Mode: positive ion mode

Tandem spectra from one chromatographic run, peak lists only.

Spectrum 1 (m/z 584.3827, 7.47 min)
MAJOR | 584.3828
MINOR | 582.4059; 581.9045; 581.3601; 574.9067; 574.3951; 573.8889; 573.3907; 569.3160; 552.3801; 507.2682; 486.3286; 461.2676; 439.2622; 377.2133; 366.7665; 254.1415; 232.1294; 221.1399; 199.0958; 188.1036; 177.1101; 144.0799; 133.0851; 125.0979; 124.0774; 123.0404; 89.0618; 85.1031

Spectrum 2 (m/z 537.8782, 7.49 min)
MAJOR | 537.8766; 535.3453; 529.3622; 417.2383; 254.1428; 232.1311; 221.1373; 188.1024; 177.1139; 133.0852; 124.0779; 89.0602
MODERATE | 530.3715; 529.8632; 526.8867; 493.3176; 395.2247; 378.2239; 377.2120; 366.2657; 333.1881; 300.2269; 276.1555; 210.1146; 199.1228; 178.1144; 166.0860; 131.0626

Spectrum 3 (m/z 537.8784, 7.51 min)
MAJOR | 537.8773; 535.3546; 529.8678; 529.3635; 417.2356; 254.1409; 232.1273; 177.1121; 133.0836; 89.0583
MODERATE | 536.3727; 535.4094; 532.4351; 495.3385; 494.3336; 417.7437; 406.2423; 344.2678; 333.1832; 322.7486; 309.1842; 283.2644; 276.1521; 221.1388; 210.1190; 199.1398; 188.1011; 166.0888; 144.0750; 85.0940

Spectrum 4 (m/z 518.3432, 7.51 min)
MAJOR | 518.3424
MINOR | 516.3684; 515.8621; 515.3436; 508.3573; 507.8528; 507.3485; 485.3477; 481.3497; 397.2486; 396.2252; 395.7299; 395.2271; 344.2573; 300.2248; 276.1621; 254.1413; 232.1287; 221.1370; 210.1145; 199.1227; 188.1031; 177.1109; 166.0890; 155.0974; 133.0878; 124.0806; 113.1308; 89.0586

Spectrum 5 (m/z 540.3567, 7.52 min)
MAJOR | 540.3566
MINOR | 538.3613; 537.8806; 537.3788; 530.8632; 529.8675; 529.3564; 525.2922; 508.3647; 417.7398; 417.2394; 344.2646; 313.3112; 298.1712; 278.2263; 276.1614; 269.2800; 265.1642; 254.1399; 232.1271; 222.1397; 221.1374; 187.1507; 177.1122; 144.0748; 137.1361; 133.0848; 117.0881; 89.0589; 80.0518

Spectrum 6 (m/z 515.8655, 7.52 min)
MAJOR | 507.8569; 507.3503; 477.3332; 395.7304; 395.2291; 232.1310; 210.1144; 133.0865; 89.0602
MODERATE | 513.3636; 508.3596; 483.3649; 473.3078; 366.7769; 344.2455; 313.3091; 309.1908; 298.1716; 275.1409; 254.1429; 225.2577; 177.1126; 166.0921; 161.1342; 155.0968; 124.0825; 113.1347; 111.1140; 99.1189; 89.0267

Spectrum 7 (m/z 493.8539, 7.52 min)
MAJOR | 492.3118; 491.3137; 485.8388; 485.3381; 232.1284; 177.1103; 133.0821; 89.0577
MODERATE | 482.8831; 471.3254; 437.3034; 433.3016; 430.3354; 399.3310; 397.2738; 373.7206; 373.2141; 352.2083; 313.3178; 287.1758; 254.1419; 223.0929; 210.1164; 199.1251; 166.0880; 155.0959; 146.0914; 144.0781; 139.0689; 124.0806; 111.1146; 85.1020; 80.0544

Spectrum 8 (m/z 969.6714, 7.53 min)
MAJOR | 969.6710
MINOR | 967.7126; 967.6135; 966.7146; 965.7991; 965.7247; 965.7050; 547.3707; 525.3662; 524.3701; 523.3605; 521.3472; 513.3523; 509.3770; 509.3323; 507.3649; 501.3608; 497.3306; 495.3428; 494.3368; 493.3560; 493.3274; 491.3209; 477.3233; 469.3391; 458.3205; 457.3284; 445.3529; 443.3105; 439.3114; 425.3458; 231.1690; 211.0903; 177.1053; 161.0678; 123.1153

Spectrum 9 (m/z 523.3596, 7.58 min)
MAJOR | 523.3636
MODERATE | 521.3757; 521.3383
MINOR | 521.2476; 520.3581; 520.3246; 505.3869; 503.0508; 425.3679; 409.3079; 406.2668; 327.2054; 314.2764; 313.2761; 313.2272; 295.2094; 246.1435; 245.0726; 233.1313; 223.1317; 212.0975; 211.1013; 210.1259; 205.0930; 189.1611; 184.0699; 175.1517; 175.1073; 174.1114; 163.1521; 157.0481; 138.1362; 105.0702; 103.0774; 97.0995; 89.0576

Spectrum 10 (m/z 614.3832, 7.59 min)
MAJOR | 614.3821
MINOR | 612.8671; 612.4059; 611.9072; 611.4280; 611.3890; 604.3964; 603.8998; 603.3844; 483.3761; 443.3410; 428.3561; 427.3515; 423.3586; 374.7533; 352.2342; 331.1800; 309.1945; 298.1647; 279.2297; 276.1447; 254.1534; 227.1275; 221.1378; 188.1048; 177.1077; 175.1125; 166.0903; 135.1093; 133.0842; 123.1179; 109.0993; 107.0480; 89.0594

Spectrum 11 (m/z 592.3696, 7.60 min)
MAJOR | 592.3698
MINOR | 590.3911; 589.8952; 589.4681; 589.4186; 589.3762; 588.5594; 581.8821; 581.3843; 569.3140; 568.3104; 552.3083; 549.2003; 532.4554; 510.2913; 374.2498; 313.2744; 287.1443; 276.1540; 271.1565; 243.1543; 232.1260; 199.0981; 197.1057; 184.0820; 175.1005; 166.0927; 163.1104; 161.0954; 135.0812; 133.0851; 107.0485; 98.1030; 89.0583; 83.0853

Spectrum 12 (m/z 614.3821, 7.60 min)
MAJOR | 614.3848
MINOR | 612.4069; 611.9041; 611.4629; 606.9667; 604.3928; 603.8987; 603.3922; 593.4211; 592.3762; 555.4108; 428.3814; 427.3555; 427.3167; 423.3030; 373.3301; 358.2649; 330.0650; 317.1724; 298.1689; 287.1441; 276.1536; 243.1438; 232.1276; 227.1240; 221.1344; 210.1190; 177.1098; 163.1437; 149.0929; 147.0815; 133.0867; 109.0993; 89.0579

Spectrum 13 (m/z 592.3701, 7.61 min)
MAJOR | 592.3690
MINOR | 590.6131; 590.3921; 589.8917; 589.3989; 582.3763; 581.8768; 581.3802; 581.3235; 555.2905; 396.2652; 374.3163; 374.2537; 373.3098; 352.7496; 298.1747; 265.1656; 263.1393; 254.1393; 232.1334; 221.1393; 210.1176; 199.1269; 188.1029; 177.1117; 166.0909; 163.1114; 155.0971; 147.0794; 144.0745; 133.0843; 133.0601; 89.0582

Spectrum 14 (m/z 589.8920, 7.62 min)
MAJOR | 589.8887; 587.4205; 582.3773; 581.3755; 161.0933; 133.0843; 89.0583
MODERATE | 587.9043; 581.8822; 578.8962; 551.3125; 525.2953; 505.3091; 427.3683; 417.3213; 368.2444; 329.2889; 291.1927; 265.1687; 254.1494; 243.2012; 243.1253; 239.1517; 232.1305; 210.1314; 178.1095; 177.1108; 155.0970; 147.0785; 144.0744; 135.0841; 87.0436

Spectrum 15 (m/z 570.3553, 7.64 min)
MAJOR | 570.3557
MINOR | 568.3776; 567.8749; 567.3602; 560.3669; 559.8674; 559.3613; 552.4285; 537.3445; 525.3019; 373.3069; 355.3026; 353.2640; 330.2219; 298.1688; 288.6900; 276.1559; 254.1435; 232.1283; 221.1357; 219.1064; 210.1187; 188.1029; 177.1115; 166.0916; 161.0948; 151.0745; 135.0742; 134.1003; 133.0840; 131.0851; 131.0691; 89.0586

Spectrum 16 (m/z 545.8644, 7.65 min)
MAJOR | 545.8638; 543.3885; 538.3434; 537.8486; 537.3513; 221.1376; 188.1008; 133.0841
MODERATE | 534.8679; 525.2727; 523.3098; 501.3525; 483.3505; 374.2499; 298.1709; 283.1562; 254.1403; 232.1268; 219.1243; 210.1179; 199.1255; 199.0955; 177.1149; 166.0899; 155.0969; 147.0785; 144.0732; 136.0823; 135.0783; 133.0662; 107.0504; 89.0594; 80.0533

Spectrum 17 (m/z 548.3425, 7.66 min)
MAJOR | 548.3425
MINOR | 546.3688; 545.8632; 545.4070; 545.3417; 538.3485; 537.8533; 537.3510; 525.2869; 507.2836; 481.2679; 374.3088; 373.3153; 332.7137; 330.2318; 254.1454; 232.1276; 221.1348; 210.1170; 199.1243; 188.1030; 177.1100; 166.0919; 151.0728; 147.0840; 144.0740; 133.0853; 133.0640; 107.0482; 90.0632; 89.0592; 87.0447

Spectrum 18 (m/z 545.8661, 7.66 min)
MAJOR | 545.8624; 543.3888; 537.8516
MODERATE | 537.3552; 483.3512; 210.1161; 177.1122; 133.0881; 89.0582
MINOR | 544.3149; 534.8785; 526.1130; 525.2826; 461.3484; 374.3115; 374.2456; 373.3068; 352.7705; 352.2357; 320.6847; 319.2353; 295.7014; 276.1479; 247.1666; 243.1558; 232.1271; 188.1033; 175.1069; 166.0886; 161.0972; 155.0944; 147.0793; 133.0615; 131.0480; 111.1181; 97.1011

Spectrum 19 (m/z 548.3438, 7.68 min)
MAJOR | 548.3435
MINOR | 546.3621; 545.8636; 545.3862; 545.3364; 537.8550; 537.3519; 515.3412; 373.3310; 352.2411; 320.6761; 298.6718; 254.1352; 232.1279; 221.1373; 209.1091; 188.1028; 178.1144; 177.1121; 166.0908; 155.0954; 144.0717; 135.0855; 133.0855; 124.0804; 107.0485; 97.0629; 89.0584; 87.0426

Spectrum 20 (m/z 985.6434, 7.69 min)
MAJOR | 985.6431
MINOR | 983.6432; 982.6929; 981.6876; 471.3469; 469.3406

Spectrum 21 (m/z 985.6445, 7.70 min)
MAJOR | 985.6434
MINOR | 983.6813; 982.6873; 981.6964; 817.4518; 471.3463; 425.3478; 271.1517; 133.0642; 89.0575

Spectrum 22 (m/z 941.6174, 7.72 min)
MAJOR | 941.6183
MINOR | 939.6844; 938.6716; 937.6685; 495.3412

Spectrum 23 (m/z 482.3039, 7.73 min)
MAJOR | 482.3049
MODERATE | 133.0850
MINOR | 480.3490; 480.2958; 479.7979; 479.3481; 479.2931; 463.3871; 463.3521; 461.3572; 443.3395; 373.3029; 355.3164; 329.2813; 303.1434; 270.2220; 254.1427; 228.1311; 221.1415; 221.0800; 210.1232; 205.0932; 199.1213; 189.0872; 188.1056; 177.1123; 159.0886; 155.0983; 147.0791; 146.0947; 139.1002; 130.0995; 102.0627; 89.0593; 87.0425; 80.0547

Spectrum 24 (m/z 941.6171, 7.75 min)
MAJOR | 941.6162
MINOR | 939.6274; 938.6697; 938.6073; 937.6670; 471.3623; 133.0846; 89.0600

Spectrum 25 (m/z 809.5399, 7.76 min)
MAJOR | 809.5391
MINOR | 807.5686; 806.5929; 805.5824

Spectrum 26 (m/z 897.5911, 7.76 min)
MAJOR | 897.5905
MINOR | 895.5934; 894.6426; 894.5935; 893.6356; 453.3334

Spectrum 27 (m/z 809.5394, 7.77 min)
MAJOR | 809.5394
MINOR | 806.5911; 805.5872

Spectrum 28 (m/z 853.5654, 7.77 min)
MAJOR | 853.5649
MINOR | 851.5376; 850.6188; 850.5654; 849.6096

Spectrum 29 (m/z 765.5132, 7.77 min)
MAJOR | 765.5118
MINOR | 763.5730; 763.4932; 761.5540

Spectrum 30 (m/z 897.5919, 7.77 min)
MAJOR | 897.5915
MINOR | 895.5824; 894.6396; 894.5792; 893.6364; 453.3284; 89.0579

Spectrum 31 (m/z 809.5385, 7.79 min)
MAJOR | 809.5387
MINOR | 807.5368; 806.5919; 805.5872; 805.5363; 89.0606

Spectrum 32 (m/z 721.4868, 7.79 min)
MAJOR | 721.4855
MINOR | 719.4806

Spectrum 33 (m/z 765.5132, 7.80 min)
MAJOR | 765.5131
MINOR | 762.5646; 761.5620

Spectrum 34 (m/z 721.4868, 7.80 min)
MAJOR | 721.4860
MINOR | 718.5435; 717.5309

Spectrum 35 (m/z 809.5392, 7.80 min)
MAJOR | 809.5387
MINOR | 807.5374; 806.5872; 806.5365; 805.5825; 199.0905; 133.0845; 89.0600

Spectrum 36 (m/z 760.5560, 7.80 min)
MAJOR | 760.5583
MODERATE | 744.5332; 743.5251; 177.1115; 133.0848; 89.0594
MINOR | 758.5114; 757.5969; 757.4494; 745.5499; 745.4996; 744.4655; 699.4935; 583.3077; 577.8721; 459.3262; 437.3356; 373.3140; 329.2824; 307.1527; 243.1229; 232.0957; 227.1236; 191.1071; 189.1294; 175.1127; 161.0958; 159.0773; 155.0665; 149.0969; 147.0791; 135.0780; 133.0640; 131.0713; 131.0470; 107.0484

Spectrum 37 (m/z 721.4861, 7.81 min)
MAJOR | 721.4865
MINOR | 718.5330; 717.5258

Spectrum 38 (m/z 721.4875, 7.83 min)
MAJOR | 721.4864
MINOR | 719.4736; 718.5363; 717.5353; 199.0942

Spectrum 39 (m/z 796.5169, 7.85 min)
MAJOR | 796.5158
MODERATE | 794.5378; 794.0372
MINOR | 793.5557; 792.5529; 786.5312; 786.0202; 785.5259; 397.2470; 265.1650; 221.1364; 177.1103; 166.0951; 133.0847; 89.0587

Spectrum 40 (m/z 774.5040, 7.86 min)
MAJOR | 774.5019
MODERATE | 772.5251; 772.0264
MINOR | 764.0085; 763.5079; 459.3208; 221.1371; 177.1122; 133.0865; 89.0596
